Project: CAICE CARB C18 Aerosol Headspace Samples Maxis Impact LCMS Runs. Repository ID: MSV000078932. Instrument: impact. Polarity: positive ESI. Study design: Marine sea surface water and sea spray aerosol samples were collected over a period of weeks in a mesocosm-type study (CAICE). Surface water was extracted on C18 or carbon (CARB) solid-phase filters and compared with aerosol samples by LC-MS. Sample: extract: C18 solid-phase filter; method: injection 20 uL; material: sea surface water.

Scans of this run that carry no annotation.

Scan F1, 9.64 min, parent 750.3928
```
104.995   11%
128.958   9%
209.979   9%
227.197   10%
228.972   9%
246.958   10%
432.989   16%
545.985   9%
611.926   9%
693.943   11%
694.357   13%
709.380   100%
710.266   9%
710.388   67%
711.385   42%
711.459   10%
712.389   42%
713.410   9%
```

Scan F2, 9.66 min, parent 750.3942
```
187.001   20%
190.002   13%
211.992   13%
233.023   12%
254.985   11%
359.200   14%
362.770   12%
403.888   14%
407.987   15%
562.894   12%
588.528   11%
687.119   14%
709.383   100%
710.389   63%
711.389   100%
712.386   34%
712.483   11%
713.678   12%
```

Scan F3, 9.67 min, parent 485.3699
```
104.992   100%
129.987   51%
184.890   94%
186.996   55%
201.189   51%
223.060   50%
229.226   49%
294.005   48%
302.850   52%
313.871   57%
331.878   50%
346.782   51%
360.328   53%
381.302   48%
386.430   81%
400.280   57%
419.275   48%
427.174   71%
```

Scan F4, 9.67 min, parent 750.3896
```
221.146   9%
228.993   10%
253.973   11%
254.988   12%
269.000   10%
319.003   9%
433.970   9%
589.566   10%
670.015   10%
685.439   13%
693.344   9%
709.384   100%
710.387   54%
711.385   67%
712.380   33%
712.433   9%
712.718   10%
713.389   13%
```

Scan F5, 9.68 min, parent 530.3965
```
105.002   54%
166.085   62%
184.891   100%
205.121   58%
226.888   65%
227.204   54%
228.991   74%
354.156   67%
362.759   63%
366.811   56%
366.853   54%
367.070   49%
367.204   63%
371.177   49%
433.250   57%
475.286   64%
488.346   63%
528.396   59%
```

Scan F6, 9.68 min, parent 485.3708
```
104.994   89%
124.031   86%
133.078   67%
135.935   76%
151.972   73%
173.000   67%
182.163   64%
184.897   68%
227.200   74%
228.210   65%
240.961   73%
254.982   64%
268.998   68%
323.150   70%
324.176   100%
411.106   67%
480.703   98%
482.257   62%
```

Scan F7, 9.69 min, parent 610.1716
```
147.063   24%
221.083   29%
227.204   20%
239.096   31%
267.002   21%
281.297   30%
282.281   59%
299.308   29%
309.333   49%
310.313   54%
311.316   40%
326.966   19%
327.332   42%
355.071   100%
356.071   29%
357.070   24%
565.568   56%
566.566   38%
```

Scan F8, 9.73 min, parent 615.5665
```
187.946   46%
221.088   49%
227.198   77%
228.981   47%
241.097   100%
266.896   51%
266.938   44%
283.290   72%
286.000   51%
288.021   48%
329.347   49%
348.013   50%
358.086   54%
371.154   48%
371.179   72%
385.179   48%
474.784   48%
533.178   45%
```

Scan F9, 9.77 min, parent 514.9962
```
104.990   38%
172.081   9%
182.898   10%
184.887   25%
185.890   9%
186.997   100%
188.003   15%
213.219   10%
247.903   10%
266.898   29%
269.001   54%
344.811   13%
345.269   9%
353.307   9%
368.348   9%
373.157   12%
425.232   10%
472.291   11%
```

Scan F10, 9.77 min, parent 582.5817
```
104.993   7%
141.069   7%
184.887   12%
235.208   7%
279.279   7%
281.147   8%
281.296   25%
282.282   100%
283.285   31%
296.290   7%
299.308   38%
300.316   14%
310.313   11%
311.307   7%
334.892   10%
479.009   8%
537.533   18%
538.535   9%
```

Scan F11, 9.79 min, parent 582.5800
```
104.991   11%
123.100   11%
186.998   49%
271.290   13%
280.257   12%
281.295   71%
282.282   100%
283.286   36%
289.243   16%
294.028   11%
299.304   65%
300.307   39%
310.316   14%
519.525   14%
525.896   18%
537.538   34%
538.540   14%
580.724   12%
```

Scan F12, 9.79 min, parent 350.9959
```
74.929   10%
104.992   94%
106.002   11%
116.068   13%
143.029   13%
147.118   12%
184.890   100%
184.978   13%
186.997   75%
187.037   14%
207.878   10%
212.001   11%
227.201   11%
236.068   11%
246.992   11%
266.896   13%
268.997   22%
307.191   10%
```

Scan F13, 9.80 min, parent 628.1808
```
149.047   16%
207.032   15%
223.065   81%
224.066   17%
225.046   36%
267.000   30%
268.988   11%
281.053   22%
285.012   39%
299.062   38%
300.065   21%
341.020   24%
355.072   100%
356.073   60%
357.072   27%
359.034   28%
371.102   19%
430.086   17%
```

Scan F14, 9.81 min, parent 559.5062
```
149.008   47%
175.056   56%
184.892   100%
213.004   60%
228.986   73%
235.086   55%
264.907   48%
302.079   46%
307.303   54%
310.308   54%
344.939   54%
347.152   66%
398.817   63%
404.204   46%
515.740   47%
517.227   48%
528.311   55%
556.429   52%
```

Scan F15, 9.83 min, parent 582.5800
```
186.993   11%
236.986   6%
255.255   5%
268.997   7%
281.097   5%
281.295   24%
282.280   100%
283.284   48%
299.304   55%
299.350   7%
300.314   13%
309.321   6%
310.313   8%
424.244   6%
537.533   26%
538.405   6%
538.536   13%
580.364   6%
```

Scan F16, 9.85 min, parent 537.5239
```
129.987   5%
175.040   4%
184.892   4%
186.994   5%
202.907   3%
222.089   4%
266.894   4%
269.001   4%
280.261   6%
281.296   23%
282.280   100%
283.283   17%
284.284   4%
299.306   25%
301.314   4%
310.315   3%
346.791   4%
371.162   4%
```

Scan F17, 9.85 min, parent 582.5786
```
281.297   22%
282.280   100%
283.283   28%
284.278   6%
297.292   4%
299.305   41%
300.308   9%
310.311   4%
311.313   4%
327.349   3%
537.532   25%
538.534   7%
545.157   3%
```

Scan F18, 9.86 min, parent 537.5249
```
184.891   4%
281.298   13%
282.280   100%
283.284   22%
299.305   16%
300.306   6%
```

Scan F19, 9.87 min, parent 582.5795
```
280.259   4%
281.300   34%
282.280   100%
283.282   28%
283.323   6%
284.282   6%
297.300   5%
298.288   4%
299.306   54%
300.309   14%
310.315   5%
325.323   4%
336.989   4%
429.221   4%
479.403   4%
537.538   13%
538.539   10%
540.843   4%
```

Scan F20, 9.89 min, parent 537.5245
```
44.975   4%
103.927   3%
126.114   4%
159.113   3%
175.087   3%
227.206   3%
241.164   3%
276.924   3%
280.270   5%
281.296   16%
282.281   100%
283.282   15%
285.293   3%
299.305   27%
300.305   7%
304.911   3%
373.167   4%
398.684   4%
```

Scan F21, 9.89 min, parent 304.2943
```
91.054   12%
92.053   11%
146.946   8%
160.081   10%
200.884   9%
201.138   9%
203.233   9%
212.237   100%
213.241   18%
246.174   11%
261.133   11%
269.819   11%
273.119   9%
277.169   13%
285.202   8%
294.096   8%
302.133   8%
304.297   51%
```

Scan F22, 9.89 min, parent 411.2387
```
129.072   12%
143.091   16%
184.888   19%
184.918   11%
238.245   12%
250.180   13%
251.156   9%
289.141   15%
296.888   10%
301.145   13%
329.243   100%
329.702   10%
330.246   19%
363.269   11%
366.223   16%
370.146   14%
371.187   11%
395.411   13%
```

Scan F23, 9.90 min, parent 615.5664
```
100.115   14%
131.032   17%
138.097   13%
166.099   20%
186.992   15%
194.138   21%
225.161   13%
225.191   14%
239.093   13%
348.965   13%
362.375   17%
371.168   21%
376.424   13%
393.205   16%
428.274   13%
452.251   13%
497.323   16%
615.572   100%
```

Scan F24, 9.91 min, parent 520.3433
```
128.959   19%
143.105   21%
184.892   24%
235.857   20%
251.049   30%
307.112   59%
308.111   22%
311.292   52%
314.207   20%
363.176   100%
364.174   57%
364.207   20%
419.232   35%
420.189   21%
437.243   21%
475.293   25%
518.438   26%
520.345   40%
```

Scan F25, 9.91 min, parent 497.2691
```
104.991   31%
132.994   36%
133.086   32%
184.896   51%
201.087   34%
227.186   29%
253.070   28%
256.240   28%
268.997   49%
277.183   28%
337.106   30%
357.140   29%
385.194   28%
420.238   36%
425.263   27%
441.214   100%
442.251   29%
494.576   28%
```

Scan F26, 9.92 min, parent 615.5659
```
129.989   14%
155.172   13%
297.125   15%
311.331   14%
313.295   14%
326.989   18%
355.072   15%
358.069   17%
367.191   21%
368.992   13%
371.162   20%
492.086   15%
497.284   23%
539.438   13%
576.384   14%
613.420   15%
613.701   14%
615.575   100%
```

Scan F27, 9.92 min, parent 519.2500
```
184.887   19%
186.999   14%
188.999   9%
251.044   29%
307.111   79%
308.112   22%
309.117   10%
322.346   12%
362.909   11%
363.172   100%
364.172   16%
414.709   10%
419.233   25%
420.234   15%
475.295   29%
508.772   10%
512.817   11%
517.384   23%
```

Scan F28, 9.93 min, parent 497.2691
```
129.982   27%
151.180   20%
184.892   36%
185.175   18%
187.000   18%
219.097   19%
274.267   25%
291.126   25%
334.028   29%
356.651   22%
357.147   36%
386.158   20%
413.321   23%
422.275   23%
441.217   100%
442.218   44%
443.220   22%
494.561   19%
```

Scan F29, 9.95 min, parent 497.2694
```
104.989   11%
111.090   11%
135.118   13%
137.127   11%
167.100   11%
219.080   13%
266.892   16%
309.114   13%
358.149   11%
385.165   16%
401.223   10%
417.183   11%
441.217   100%
442.228   29%
442.267   12%
443.223   10%
455.922   11%
494.583   12%
```

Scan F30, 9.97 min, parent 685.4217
```
244.956   6%
289.210   4%
381.341   4%
519.262   100%
520.265   37%
521.276   9%
552.207   5%
552.322   7%
553.336   5%
601.268   5%
608.386   7%
609.389   5%
665.446   4%
665.511   4%
669.423   4%
680.717   5%
683.265   9%
683.445   6%
```
